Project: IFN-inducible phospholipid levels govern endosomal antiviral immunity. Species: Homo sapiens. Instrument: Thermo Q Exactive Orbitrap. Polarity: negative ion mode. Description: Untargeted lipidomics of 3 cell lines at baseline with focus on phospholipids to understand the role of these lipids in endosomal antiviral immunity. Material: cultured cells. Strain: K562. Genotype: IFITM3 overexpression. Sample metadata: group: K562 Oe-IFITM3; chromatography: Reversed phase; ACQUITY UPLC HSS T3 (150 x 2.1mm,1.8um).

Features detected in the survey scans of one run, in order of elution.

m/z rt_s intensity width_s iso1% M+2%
460.794 88 5.9e3 11 - -
250.146 88 5.3e3 20 - -
482.860 88 4.6e3 8 - -
211.930 88 4.1e3 16 - -
362.842 88 3.7e3 4 - -
438.812 88 6.6e3 16 - -
506.904 88 5.4e3 12 - -
325.313 88 4.5e3 10 - -
242.177 89 1.3e4 17 - -
172.142 89 4.6e3 31 - -
347.041 90 5.1e3 13 - -
334.827 90 4.7e3 15 - -
598.789 90 5.6e3 4 - -
536.789 90 4.6e3 16 - -
152.035 90 3.9e3 6 - -
234.970 90 3.7e3 7 - -
500.813 91 1.0e4 16 - -
587.310 91 9.0e3 3 - -
177.103 91 5.6e3 101 - -
522.794 91 5.4e3 16 - -
402.918 91 4.9e3 17 - -
269.152 91 1.1e4 22 - -
340.860 91 7.7e3 21 - -
221.105 91 4.8e3 14 - -
472.822 91 4.6e3 6 - -
239.141 91 4.5e3 8 - -
227.141 91 4.3e3 4 - -
280.857 91 4.0e3 7 - -
277.168 91 3.9e3 6 - -
558.772 91 3.9e3 5 - -
165.078 91 3.9e3 7 - -
226.145 91 3.7e3 6 - -
176.083 92 2.1e4 118 - -
211.109 92 1.7e4 107 - -
166.087 92 1.3e4 108 - -
175.062 92 7.7e3 33 - -
262.157 92 6.6e3 42 - -
152.046 92 4.8e3 36 - -
156.056 92 4.8e3 17 - -
212.130 92 4.2e3 6 - -
188.011 92 4.1e3 8 - -
231.091 92 4.0e3 10 - -
245.141 92 3.9e3 10 - -
394.848 93 8.9e3 27 - -
223.146 93 5.8e3 16 - -
447.136 93 4.8e3 27 - -
251.116 93 4.6e3 11 - -
214.852 93 4.5e3 25 - -
209.094 93 4.4e3 11 - -
294.915 93 3.8e3 6 - -
197.093 93 1.5e4 114 - -
478.831 93 1.4e4 18 - -
255.248 93 4.8e3 22 - -
195.139 93 4.3e3 12 - -
222.089 93 4.2e3 8 - -
154.106 93 3.8e3 5 - -
253.146 94 8.4e3 3 - -
209.155 94 8.3e3 4 - -
180.103 94 4.5e3 27 - -
320.849 94 4.3e3 5 - -
256.201 94 4.1e3 4 - -
178.943 94 4.0e3 9 - -
212.093 94 4.6e3 3 - -
211.063 94 4.1e3 7 - -
612.150 94 3.8e3 10 - -
276.867 95 6.2e3 30 - -
241.110 95 4.0e3 11 - -
338.990 95 3.9e3 20 - -
293.250 95 3.9e3 12 - -
456.849 95 1.7e4 26 - -
168.114 95 6.5e3 19 - -
249.150 95 3.8e3 4 - -
210.089 95 3.8e3 7 - -
434.867 96 9.0e3 23 - -
352.863 96 5.7e3 30 - -
252.136 96 4.3e3 3 - -
251.203 96 4.0e3 6 - -
224.105 96 3.9e3 15 - -
696.766 96 3.8e3 10 - -
237.125 96 3.7e3 6 - -
314.907 96 1.5e4 32 - -
416.830 96 8.8e3 19 - -
374.845 96 4.1e3 9 - -
179.857 96 3.8e3 15 - -
336.889 97 3.1e4 34 - -
318.878 97 1.6e4 33 - -
214.153 97 4.2e3 20 - -
198.906 97 4.1e3 6 - -
199.109 97 4.9e3 24 - -
218.094 97 4.6e3 3 - -
436.856 97 4.4e3 11 - -
276.885 97 4.3e3 19 - -
211.098 97 3.7e3 16 - -
576.807 98 9.3e3 24 - -
620.771 98 4.8e3 14 - -
270.976 98 4.2e3 2 - -
472.822 99 4.9e3 6 - -
273.847 99 4.0e3 11 - -
482.859 99 4.0e3 8 - -
237.187 99 3.9e3 30 - -
